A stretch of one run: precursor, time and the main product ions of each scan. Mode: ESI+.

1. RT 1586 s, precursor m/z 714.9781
310.2823 (44.9); 309.2797 (100.0); 265.9636 (30.9)

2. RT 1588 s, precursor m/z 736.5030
736.5027 (100.0); 702.9839 (4.3); 702.4854 (8.3); 701.9844 (15.1); 701.4812 (17.5); 309.2808 (4.6)

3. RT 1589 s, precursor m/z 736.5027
736.5035 (100.0); 702.9862 (1.7); 702.4877 (2.7); 701.9849 (6.4); 701.4810 (6.8); 309.2798 (4.0)

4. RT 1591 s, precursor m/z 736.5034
736.5032 (100.0); 702.4833 (0.7); 701.9848 (1.4); 701.4828 (1.7); 310.2823 (1.1); 309.2798 (4.0)

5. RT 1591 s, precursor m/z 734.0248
734.0227 (12.3); 701.9845 (9.9); 701.4811 (13.8); 310.2823 (22.7); 309.2795 (100.0)

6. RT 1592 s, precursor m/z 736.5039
736.5043 (100.0); 310.2836 (1.9); 309.2806 (5.2)

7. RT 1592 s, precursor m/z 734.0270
734.0276 (7.6); 701.9858 (5.9); 701.4841 (4.9); 310.2834 (21.0); 309.2800 (100.0); 95.0867 (4.8); 83.0857 (4.8); 81.0701 (4.3)

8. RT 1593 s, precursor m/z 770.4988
738.5112 (5.2); 738.0089 (12.1); 737.5070 (35.8); 737.0063 (95.0); 736.5042 (100.0); 430.9161 (4.5); 362.9289 (7.2); 226.9519 (8.4); 158.9643 (4.8); 90.9771 (8.1)

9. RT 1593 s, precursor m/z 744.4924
744.4905 (100.0); 714.4941 (5.4); 265.9634 (12.1); 226.9525 (5.7); 129.9886 (4.5)

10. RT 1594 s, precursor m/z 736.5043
736.5046 (100.0); 310.2842 (1.5); 309.2802 (5.7)

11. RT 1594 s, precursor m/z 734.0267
734.0278 (8.8); 732.4864 (3.2); 310.2839 (20.8); 309.2800 (100.0); 271.1517 (3.2); 97.1019 (4.2); 95.0862 (4.4); 83.0861 (4.6); 81.0702 (3.1); 69.0701 (6.0)

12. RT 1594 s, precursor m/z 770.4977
738.5089 (4.7); 738.0087 (13.0); 737.5065 (39.1); 737.0059 (85.6); 736.5036 (100.0); 362.9279 (3.4); 226.9524 (6.9); 90.9771 (5.3)

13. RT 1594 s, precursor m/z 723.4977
723.4954 (100.0); 309.2810 (2.1)

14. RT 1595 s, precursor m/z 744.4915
744.4915 (100.0); 714.4913 (3.2); 265.9631 (7.2); 226.9521 (3.9); 129.9881 (2.5); 90.9772 (2.8)

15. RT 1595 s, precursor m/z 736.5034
736.5035 (100.0); 310.2832 (1.9); 309.2799 (6.7)

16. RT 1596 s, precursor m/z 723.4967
723.4954 (100.0); 309.2780 (1.8); 283.2633 (2.9)

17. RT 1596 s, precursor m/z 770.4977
738.5089 (3.2); 738.0092 (12.7); 737.5069 (38.4); 737.0049 (84.1); 736.5031 (100.0); 362.9283 (3.5); 226.9515 (4.9)

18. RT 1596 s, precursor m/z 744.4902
744.4904 (100.0); 309.2805 (3.7); 265.9631 (4.6); 226.9525 (3.4)

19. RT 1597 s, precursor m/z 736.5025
736.5034 (100.0); 310.2832 (1.6); 309.2796 (5.7)

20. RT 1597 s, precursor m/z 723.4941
723.4957 (100.0); 309.2805 (2.0); 283.2637 (2.0)

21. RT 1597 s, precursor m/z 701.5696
701.5697 (100.0); 632.4718 (3.7); 631.5288 (2.8); 631.4675 (5.5); 226.9523 (11.4); 90.9770 (3.7)

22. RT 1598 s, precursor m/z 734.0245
734.0258 (8.7); 731.9862 (3.2); 731.4804 (3.4); 311.2870 (3.5); 310.2826 (20.3); 309.2796 (100.0); 271.1529 (4.0); 95.0856 (3.5); 83.0854 (3.6); 81.0704 (3.3); 69.0705 (4.9)

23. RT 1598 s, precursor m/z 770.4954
738.0087 (13.5); 737.5060 (39.5); 737.0045 (84.5); 736.5033 (100.0)

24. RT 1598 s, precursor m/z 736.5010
736.5042 (100.0); 310.2840 (1.6); 309.2803 (6.3)

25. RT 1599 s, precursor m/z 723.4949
723.4954 (100.0); 309.2796 (3.0); 283.2642 (3.0)

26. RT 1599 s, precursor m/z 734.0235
734.0261 (7.3); 732.4844 (4.6); 731.9833 (6.2); 731.4827 (4.2); 311.2839 (3.4); 310.2832 (18.3); 309.2801 (100.0); 95.0862 (3.1); 83.0856 (5.1); 69.0704 (4.5)

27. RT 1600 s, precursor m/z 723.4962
723.4952 (100.0); 309.2783 (2.0); 284.2685 (0.9); 283.2629 (2.4)

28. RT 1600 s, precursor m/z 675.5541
675.5549 (100.0); 265.9627 (23.7); 226.9518 (10.0); 90.9766 (4.7)

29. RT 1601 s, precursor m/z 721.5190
310.2833 (17.9); 309.2794 (76.8); 284.2671 (18.9); 283.2639 (100.0)

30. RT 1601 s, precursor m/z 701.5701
701.5701 (100.0); 632.5321 (0.8); 632.4746 (0.9); 631.5286 (1.1); 631.4683 (1.4); 362.9277 (0.8); 226.9526 (4.1); 90.9769 (1.8)

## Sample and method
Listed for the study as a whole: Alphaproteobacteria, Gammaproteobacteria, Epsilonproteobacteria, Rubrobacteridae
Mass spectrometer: maXis
Extract: acetone extract of biomass
Method: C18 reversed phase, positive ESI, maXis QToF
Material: bacterial cells
Title: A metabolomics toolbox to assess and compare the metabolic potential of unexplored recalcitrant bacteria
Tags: recalcitrant bacteria, marine bacteria, soil bacteria, novel bacteria species
Repository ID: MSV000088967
